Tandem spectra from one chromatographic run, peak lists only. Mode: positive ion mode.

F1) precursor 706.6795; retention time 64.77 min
184.0830 (2476)
407.4250 (1022)
409.3358 (1466)
454.3015 (706)
579.4787 (3799)
580.4526 (10000)
601.7098 (2380)
618.8890 (433)
630.6644 (2935)
632.7443 (518)
646.7644 (623)
648.6952 (4048)
650.7377 (725)
671.7785 (1796)
688.0176 (1030)
688.7964 (6777)
689.7211 (5063)

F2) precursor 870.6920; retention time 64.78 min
184.0057 (10000)
606.5627 (443)
685.6919 (2013)
819.4696 (464)
851.8788 (553)
852.9095 (1241)

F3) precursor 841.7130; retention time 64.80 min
184.0601 (10000)
656.6483 (1494)
717.6262 (444)
781.7837 (438)
782.7125 (436)
823.7487 (3643)

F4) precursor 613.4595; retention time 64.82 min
264.2680 (10000)
265.2714 (2998)
389.2105 (855)
445.2727 (6050)
496.5456 (434)
500.3278 (1698)
501.3353 (5898)
539.3870 (933)
557.3981 (4155)
613.4629 (1036)

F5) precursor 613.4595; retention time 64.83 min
264.2727 (5044)
265.2713 (1074)
445.2674 (402)
501.3490 (2600)
557.3804 (10000)

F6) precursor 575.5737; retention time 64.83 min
95.0851 (6421)
97.1008 (4202)
109.1009 (9561)
111.1166 (3596)
113.0594 (9155)
123.0803 (2917)
123.1166 (10000)
127.0752 (2625)
137.0960 (3955)
137.1324 (7368)
151.1479 (6675)
155.1064 (4670)
165.1636 (3411)
169.1221 (2603)
179.1431 (2681)
179.1792 (2651)
252.2685 (3191)
575.5721 (7466)

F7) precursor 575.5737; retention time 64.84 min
252.2926 (1076)
253.2784 (1237)
267.2538 (1367)
281.2472 (1471)
295.2845 (1231)
309.3253 (1429)
323.3405 (1526)
337.3592 (1398)
351.3533 (1604)
365.3895 (1661)
379.3727 (1196)
393.3961 (1539)
407.3951 (1447)
421.3965 (1121)
435.5095 (1194)
449.5184 (1210)
491.5504 (1283)
557.6660 (10000)

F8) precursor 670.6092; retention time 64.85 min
558.4557 (714)
613.6971 (1510)
614.5215 (10000)
651.6028 (1238)
652.6395 (1208)
653.4863 (546)

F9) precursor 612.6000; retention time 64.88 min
264.2953 (10000)
366.3846 (502)
501.3604 (1250)
557.3945 (4700)
594.6979 (692)

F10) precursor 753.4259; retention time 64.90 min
340.0195 (1967)
361.3770 (3083)
379.3856 (10000)
736.2969 (4014)

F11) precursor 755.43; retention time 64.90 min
340.0090 (1642)
341.0778 (1534)
342.0084 (2930)
361.3907 (3347)
362.3727 (1283)
363.4414 (2544)
378.7795 (1031)
379.4146 (10000)
380.4121 (6304)
381.4683 (8940)
698.6453 (746)
699.5693 (431)
736.5303 (1418)
737.7724 (3125)
738.4474 (6289)

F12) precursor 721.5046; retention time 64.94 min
184.0730 (10000)
185.0766 (1103)

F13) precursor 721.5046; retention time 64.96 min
184.0757 (7490)
185.1318 (1041)
283.2741 (570)
451.4003 (625)
580.7095 (1013)
619.9100 (665)
634.7758 (1335)
647.7322 (564)
660.8632 (1586)
661.7952 (1016)
662.5956 (1169)
663.7988 (1573)
665.6519 (1714)
685.8943 (931)
686.8404 (2191)
702.8346 (5223)
703.7886 (10000)
704.7291 (3320)

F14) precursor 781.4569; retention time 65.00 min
389.3517 (810)
390.4286 (668)
392.3572 (1398)
393.3304 (889)
482.5558 (530)
494.5538 (424)
508.5617 (454)
606.7831 (495)
639.7251 (5576)
640.7120 (10000)
648.8876 (429)
656.9398 (529)
721.7315 (521)
725.7098 (605)
737.7971 (445)
762.8506 (1113)
763.8119 (2384)
764.6912 (1080)

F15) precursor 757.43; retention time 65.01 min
340.0740 (748)
340.9911 (851)
341.9553 (2111)
343.1263 (1075)
361.3299 (1434)
363.4067 (5010)
364.4278 (782)
379.4446 (3845)
380.4500 (6997)
381.4052 (10000)
382.4649 (1404)
383.4160 (2072)
697.8330 (1279)
699.8099 (1019)
721.8373 (1492)
738.8267 (2463)
739.8575 (8423)
740.5775 (6772)

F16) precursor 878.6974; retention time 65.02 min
184.0106 (10000)
737.6588 (4355)
860.8061 (427)

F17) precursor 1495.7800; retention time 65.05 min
333.1132 (3472)
602.5167 (3765)
804.5067 (10000)
854.7031 (2893)
868.5372 (2443)
873.6898 (8290)
887.7783 (4633)
891.6021 (4811)
897.6095 (6275)
913.5709 (4440)
922.3279 (2502)
1077.8419 (4985)
1136.1320 (4194)
1154.0978 (2886)
1235.2582 (3597)
1449.3673 (2483)
1453.1968 (4807)
1477.8561 (5484)

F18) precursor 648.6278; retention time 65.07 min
612.6791 (945)
630.6444 (10000)
631.6078 (1176)

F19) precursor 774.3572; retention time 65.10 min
184.1219 (5527)
390.3136 (584)
392.4114 (505)
393.2797 (807)
461.3879 (483)
619.5524 (478)
632.6676 (911)
633.6406 (10000)
685.6380 (410)
699.8975 (447)
713.7182 (859)
714.6886 (487)
716.8636 (519)
717.6815 (508)
727.7095 (410)
737.6661 (811)
755.7759 (5786)
756.7352 (2820)

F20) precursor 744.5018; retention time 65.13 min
184.1290 (1752)
462.4443 (484)
473.5581 (696)
516.6257 (632)
517.6187 (471)
602.9926 (407)
603.6280 (5967)
684.7523 (532)
686.7864 (478)
708.8741 (1097)
714.8251 (460)
725.8090 (2028)
726.8401 (10000)
727.8539 (997)

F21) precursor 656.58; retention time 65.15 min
262.3239 (537)
411.4323 (1185)
439.4310 (10000)
467.4670 (1255)
638.7057 (1667)

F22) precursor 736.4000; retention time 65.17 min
184.0731 (10000)
185.0770 (2170)
186.0784 (680)
197.1157 (556)
255.1550 (1154)

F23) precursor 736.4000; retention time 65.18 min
184.0172 (4183)
255.1136 (1996)
297.1613 (1153)
340.1351 (890)
379.4465 (1176)
381.2143 (898)
551.5168 (2806)
659.7247 (916)
676.7497 (980)
678.6978 (1412)
680.5792 (898)
692.4630 (823)
701.1763 (3056)
701.8204 (4937)
704.7261 (984)
717.7919 (4659)
718.8096 (10000)
719.7466 (6099)

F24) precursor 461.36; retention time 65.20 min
99.1099 (5005)
141.1514 (9468)
149.0779 (961)
155.1366 (6953)
167.0472 (442)
289.0953 (9478)
303.1445 (10000)
307.1891 (4246)
321.2021 (3938)
443.3954 (3342)
444.3352 (493)

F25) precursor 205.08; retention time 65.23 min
94.8972 (7125)
205.0835 (10000)

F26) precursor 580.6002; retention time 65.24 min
167.1753 (492)
313.3670 (1186)
527.6249 (1168)
534.6219 (549)
545.5983 (10000)
562.6743 (1611)
563.5984 (3389)

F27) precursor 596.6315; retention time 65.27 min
300.3621 (1499)
328.3898 (1751)
577.6808 (4519)
578.7119 (10000)
579.6662 (4386)

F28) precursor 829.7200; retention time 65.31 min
184.0983 (10000)
688.6972 (1283)
811.7793 (3093)

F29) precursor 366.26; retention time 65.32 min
106.0986 (1102)
124.1606 (1151)
157.1587 (1132)
226.2776 (955)
249.2892 (1168)
253.2761 (1170)
254.2777 (1869)
255.1048 (1332)
268.2805 (927)
279.0661 (1042)
296.2803 (1253)
309.1339 (2683)
310.3488 (1600)
311.2375 (2166)
322.3705 (1703)
331.3223 (3069)
348.3418 (10000)
349.2837 (7954)

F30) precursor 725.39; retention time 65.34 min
333.3699 (2062)
339.9562 (2188)
351.3279 (8408)
364.2693 (853)
365.2770 (486)
459.3592 (707)
513.4938 (813)
515.4098 (679)
539.4356 (608)
613.4756 (708)
627.5813 (426)
651.6993 (676)
669.5432 (10000)
690.7567 (404)
706.9854 (2123)
707.8475 (6206)
708.5459 (2742)

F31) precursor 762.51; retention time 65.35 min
184.0517 (10000)
185.1191 (624)
393.3555 (2072)
394.3387 (580)
534.6735 (817)
535.6502 (739)
577.5990 (8974)
621.7633 (1535)
688.8868 (708)
699.8524 (596)
701.8329 (1380)
702.7857 (2637)
704.8478 (684)
726.9155 (693)
727.9045 (3280)
743.8141 (2210)
744.8326 (4867)
745.7247 (4468)

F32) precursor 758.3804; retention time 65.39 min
184.0700 (2633)
280.9576 (1484)
282.1497 (1360)
364.3574 (882)
429.1791 (853)
430.1806 (1269)
447.4388 (980)
475.4393 (889)
503.1500 (1768)
504.1264 (3228)
605.5902 (860)
685.7515 (852)
699.6635 (2415)
703.6249 (1076)
722.8237 (932)
740.8521 (5638)
741.7505 (10000)
742.8320 (955)

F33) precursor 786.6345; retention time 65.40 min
95.0851 (484)
184.0732 (5986)
257.2473 (489)
294.3148 (535)
313.2734 (10000)
314.2767 (734)
376.3932 (801)
392.2920 (1194)
395.3513 (6777)
396.3548 (686)
423.3824 (1068)
474.3699 (1813)

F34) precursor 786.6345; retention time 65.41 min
313.2563 (1070)
364.2643 (789)
392.2988 (5605)
395.3191 (1766)
474.3282 (10000)
768.6856 (2119)

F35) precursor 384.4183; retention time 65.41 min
254.2838 (2322)
255.2917 (445)
256.2993 (1010)
272.2944 (3513)
338.3775 (5654)
384.4182 (10000)

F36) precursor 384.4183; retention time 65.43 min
255.2962 (2734)
256.3194 (1527)
272.3146 (4458)
338.4037 (10000)

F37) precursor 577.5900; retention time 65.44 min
137.0953 (458)
519.6591 (525)
535.5837 (497)
541.6362 (1763)
558.7001 (1597)
559.6456 (10000)
560.6152 (566)

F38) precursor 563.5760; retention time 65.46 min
123.1448 (476)
167.1874 (412)
367.3666 (418)
505.5559 (2163)
507.5204 (486)
513.5737 (1132)
527.5827 (2660)
531.5872 (859)
544.6654 (720)
545.6013 (10000)
546.6299 (909)

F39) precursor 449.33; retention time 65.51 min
146.9899 (1939)
149.0231 (10000)
150.0258 (4977)
151.1343 (2067)
276.1610 (2072)

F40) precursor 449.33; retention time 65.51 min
123.1496 (1296)
141.0991 (9463)
142.1654 (7132)
150.0222 (733)
167.2115 (658)
267.2737 (778)
289.1926 (4001)
290.1575 (10000)
291.2629 (8635)
307.3069 (1461)
308.2518 (4242)
309.2933 (5417)
337.4093 (1973)
376.4592 (702)
393.2413 (898)
413.4853 (704)
431.4384 (9722)
432.4770 (2044)

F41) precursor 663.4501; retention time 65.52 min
551.3583 (1584)
607.4393 (10000)
645.7150 (597)

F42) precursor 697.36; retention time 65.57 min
305.3666 (1160)
311.3466 (2292)
323.3546 (7449)
339.9756 (1950)
355.3981 (1089)
356.4178 (9827)
357.3983 (2815)
413.4292 (1246)
427.3444 (860)
429.3846 (581)
585.5857 (588)
639.6549 (1107)
640.6521 (3106)
641.5633 (5481)
668.9319 (731)
678.7387 (6249)
679.7958 (10000)
680.4977 (3068)

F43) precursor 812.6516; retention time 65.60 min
339.2841 (1371)
390.2734 (1202)
392.2834 (646)
418.3210 (514)
423.3759 (430)
446.3404 (561)
474.3555 (10000)
500.3657 (478)
671.6508 (754)
794.7012 (1710)

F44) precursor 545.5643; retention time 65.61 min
95.0850 (1434)
97.0644 (725)
97.1007 (1189)
107.0851 (617)
109.1008 (2529)
111.1164 (1011)
121.1009 (1433)
123.1165 (3086)
125.0957 (1044)
135.1166 (692)
137.1322 (1477)
149.1322 (1482)
151.1477 (876)
167.1427 (2257)
177.1635 (659)
191.1790 (1390)
527.5564 (718)
545.5690 (10000)

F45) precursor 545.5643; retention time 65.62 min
123.1331 (580)
149.1333 (453)
167.1781 (1467)
177.1195 (533)
191.1863 (1414)
233.1932 (798)
487.5724 (709)
527.6096 (10000)
528.6065 (2939)

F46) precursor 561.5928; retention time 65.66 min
123.1064 (693)
151.1279 (581)
165.1978 (696)
193.2165 (514)
351.3801 (410)
393.3808 (515)
435.5280 (566)
477.5390 (685)
503.5803 (726)
519.6136 (659)
525.5180 (923)
542.8467 (698)
543.6237 (10000)
544.5357 (778)

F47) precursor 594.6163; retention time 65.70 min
98.0959 (310)
112.1116 (340)
267.2676 (352)
270.2785 (572)
280.2992 (508)
284.2943 (1197)
294.3148 (383)
298.3096 (1532)
308.3309 (331)
312.3253 (1664)
326.3411 (975)
340.3566 (966)
576.6065 (7578)
594.6156 (10000)

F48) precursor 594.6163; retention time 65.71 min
270.3167 (709)
284.3476 (767)
298.3691 (1852)
312.3825 (1113)
326.3919 (1440)
340.3991 (841)
559.6542 (445)
576.7155 (10000)
577.6226 (2065)

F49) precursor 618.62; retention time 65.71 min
250.2528 (1835)
252.2685 (1200)
264.2681 (10000)
282.2788 (1924)

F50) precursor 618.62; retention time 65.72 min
250.2648 (1243)
264.2710 (6440)
282.2692 (637)
354.3936 (527)
588.6306 (1553)
599.9615 (1023)
600.6526 (10000)

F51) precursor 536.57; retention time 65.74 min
95.0850 (68)
97.1007 (63)
109.1009 (83)
111.1164 (58)
123.1166 (94)
140.1069 (122)
151.1480 (54)
270.2782 (63)
284.2943 (216)
438.4661 (159)
518.5184 (69)
536.5745 (10000)

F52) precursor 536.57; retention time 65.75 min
193.2278 (513)
284.3046 (1926)
340.4023 (845)
352.3029 (557)
438.4522 (6506)
478.5471 (696)
480.4789 (690)
494.6036 (596)
500.5522 (935)
501.5575 (693)
503.1363 (1075)
518.5393 (10000)
519.3630 (5024)

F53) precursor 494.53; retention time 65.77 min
370.4366 (7461)
439.2039 (6743)
476.3995 (10000)

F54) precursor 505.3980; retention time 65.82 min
109.1367 (1113)
123.0799 (985)
137.1733 (752)
151.0580 (2259)
193.1853 (1885)
253.2298 (616)
264.3027 (1179)
265.3220 (938)
267.3137 (799)
306.3407 (678)
337.3745 (670)
379.2538 (1610)
393.4492 (913)
407.4848 (639)
469.5552 (807)
486.9528 (1658)
487.5938 (10000)
488.5344 (741)

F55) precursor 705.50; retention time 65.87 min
327.0773 (616)
453.2177 (2883)
579.3585 (7319)
705.4991 (10000)

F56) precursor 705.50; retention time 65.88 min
453.2333 (1132)
579.4047 (10000)
580.3633 (651)
687.7479 (433)

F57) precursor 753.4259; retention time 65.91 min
340.0445 (2158)
361.3749 (3608)
379.3629 (10000)
735.2189 (614)
736.3500 (3650)

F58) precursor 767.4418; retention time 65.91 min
340.0115 (1978)
365.4118 (677)
375.4297 (3657)
393.4020 (10000)
711.6707 (1120)
749.0470 (933)
749.8635 (1913)
750.5207 (2783)

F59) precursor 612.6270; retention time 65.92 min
139.1603 (1922)
141.1548 (1852)
151.1538 (2769)
163.1456 (1711)
169.2135 (1716)
191.1177 (4892)
355.1494 (1984)
356.3351 (2302)
357.1744 (2600)
505.5281 (2792)
529.6384 (2711)
547.5505 (5078)
559.6985 (5335)
561.6270 (2738)
577.5907 (5734)
593.7405 (1928)
594.7177 (10000)
595.5918 (4096)

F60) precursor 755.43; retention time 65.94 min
339.9612 (1386)
342.1025 (876)
361.3061 (2822)
362.3963 (900)
379.4056 (6120)
454.4771 (861)
482.6621 (809)
608.7260 (1680)
624.7661 (1050)
629.7449 (827)
630.7064 (1116)
696.2222 (986)
697.7275 (2998)
698.7743 (827)
699.7625 (1526)
737.1123 (1495)
737.8049 (10000)
738.5661 (5125)

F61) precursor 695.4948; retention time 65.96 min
254.0410 (10000)
677.7603 (608)

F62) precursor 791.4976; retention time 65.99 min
321.9904 (2671)
323.0311 (645)
417.4319 (2585)
418.4824 (5396)
435.4521 (5146)
436.4650 (10000)
493.3964 (530)
605.7771 (423)
606.6441 (413)
607.6296 (2266)
651.7098 (551)
659.7173 (406)
774.0134 (1027)
774.9407 (2201)
775.6573 (2179)

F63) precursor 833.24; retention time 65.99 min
184.0807 (3108)
185.0189 (756)
221.0270 (505)
266.9507 (877)
267.9899 (420)
281.0241 (1965)
282.0250 (1218)
299.0224 (484)
342.0889 (423)
355.0523 (10000)
356.0509 (7046)
429.0576 (991)
430.0923 (1041)
503.0635 (1035)
504.0812 (1462)
578.1853 (507)
814.9293 (609)
816.0787 (905)

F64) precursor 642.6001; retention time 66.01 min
341.3046 (7026)
370.4420 (1128)
371.3903 (2284)
372.3893 (1466)
426.4520 (924)
427.5026 (2278)
428.4643 (2316)
510.6539 (1684)
511.6134 (6053)
530.6322 (732)
579.6944 (1754)
585.6979 (532)
586.5195 (3384)
606.9781 (1214)
607.6339 (6242)
608.7675 (797)
624.6476 (10000)
625.5745 (2737)

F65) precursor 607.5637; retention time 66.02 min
137.1280 (1167)
151.1543 (910)
179.2075 (505)
249.2580 (2255)
267.2863 (10000)
323.3226 (659)
551.3559 (1970)
588.6722 (1129)
589.6752 (2261)
590.6980 (1086)

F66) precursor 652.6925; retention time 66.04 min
368.4545 (454)
482.5786 (412)
589.7344 (627)
606.7450 (445)
616.8006 (796)
617.7437 (514)
634.7850 (10000)
635.7950 (4123)

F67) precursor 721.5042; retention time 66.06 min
184.0296 (2749)
454.4116 (1085)
455.4549 (879)
579.4638 (690)
580.4274 (2722)
581.4570 (978)
593.3888 (1126)
594.4839 (4297)
595.5147 (1562)
647.7059 (516)
661.6451 (889)
663.7406 (971)
665.6892 (1027)
685.8635 (1419)
686.7279 (1408)
702.7634 (5958)
703.7302 (10000)
704.7311 (3258)

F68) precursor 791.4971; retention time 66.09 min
322.0013 (1848)
417.4786 (4485)
435.5147 (10000)
606.7275 (1432)
774.4229 (1982)

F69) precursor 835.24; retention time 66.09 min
149.0444 (7261)
184.0728 (3027)
221.0839 (7407)
222.0843 (3069)
225.0425 (2761)
239.0948 (2549)
281.0502 (6323)
282.0508 (4260)
283.0472 (3330)
285.0090 (2625)
299.0606 (4741)
300.0605 (3025)
301.0583 (2539)
342.0165 (2512)
355.0692 (10000)
356.0692 (9482)
357.0663 (8970)
358.0672 (4817)

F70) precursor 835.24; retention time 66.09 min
266.9858 (929)
268.9823 (1152)
280.9983 (2349)
282.0569 (2140)
283.1491 (1699)
299.1591 (710)
355.0617 (9194)
356.0562 (10000)
357.0983 (8560)
358.0591 (6187)
430.1932 (1674)
431.1803 (1965)
432.2366 (933)
504.1035 (1538)
505.1254 (1790)
506.1279 (1515)
580.1598 (1072)
818.1311 (2428)

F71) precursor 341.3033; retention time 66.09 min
95.0851 (1354)
97.1007 (633)
103.0749 (200)
109.1008 (905)
111.1165 (311)
117.0905 (95)
123.1165 (539)
125.1322 (61)
137.1322 (239)
139.1115 (59)
149.1320 (71)
151.1474 (75)
201.1855 (60)
249.2570 (89)
267.2680 (242)
285.2782 (1115)
324.9849 (75)
341.3044 (10000)

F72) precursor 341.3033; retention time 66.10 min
81.1156 (2090)
83.1061 (1394)
95.0926 (3443)
97.0947 (3837)
109.1011 (2878)
111.1010 (2311)
123.0828 (2364)
125.0690 (790)
137.1225 (1683)
151.0917 (673)
249.2293 (1664)
267.2525 (4947)
285.2903 (10000)

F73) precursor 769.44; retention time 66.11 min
340.1290 (1649)
341.2643 (787)
393.3847 (5008)
467.5208 (2216)
468.3847 (1995)
495.5735 (1348)
496.5070 (1431)
580.6369 (1457)
628.6848 (1903)
709.5206 (1198)
710.7068 (1043)
711.8564 (2530)
712.7493 (1052)
713.6501 (2058)
733.9618 (2192)
750.8793 (1975)
751.8263 (10000)
752.5660 (3987)

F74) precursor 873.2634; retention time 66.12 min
184.0140 (8127)
185.1044 (734)
309.2767 (900)
599.5028 (1040)
617.5134 (858)
687.6356 (5312)
688.7391 (3574)
799.8348 (1045)
809.6483 (1097)
812.8535 (2289)
813.7810 (3979)
814.7822 (2513)
815.8393 (961)
836.7980 (1154)
837.8727 (1857)
841.9011 (747)
854.8736 (10000)
855.8267 (6203)

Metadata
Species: Homo sapiens
MS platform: LTQ Orbitrap Velos
Method: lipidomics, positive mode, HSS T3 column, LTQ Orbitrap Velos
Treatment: icMERS-CoV infection
Extract: MPLEx chloroform phase (lipids)
Material: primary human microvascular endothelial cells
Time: 36 h
Dataset: Primary human microvascular endothelial cells lipidome response to an icMERS (GNPS)
Tags: omics, lipidomics, MERS-CoV
Accession: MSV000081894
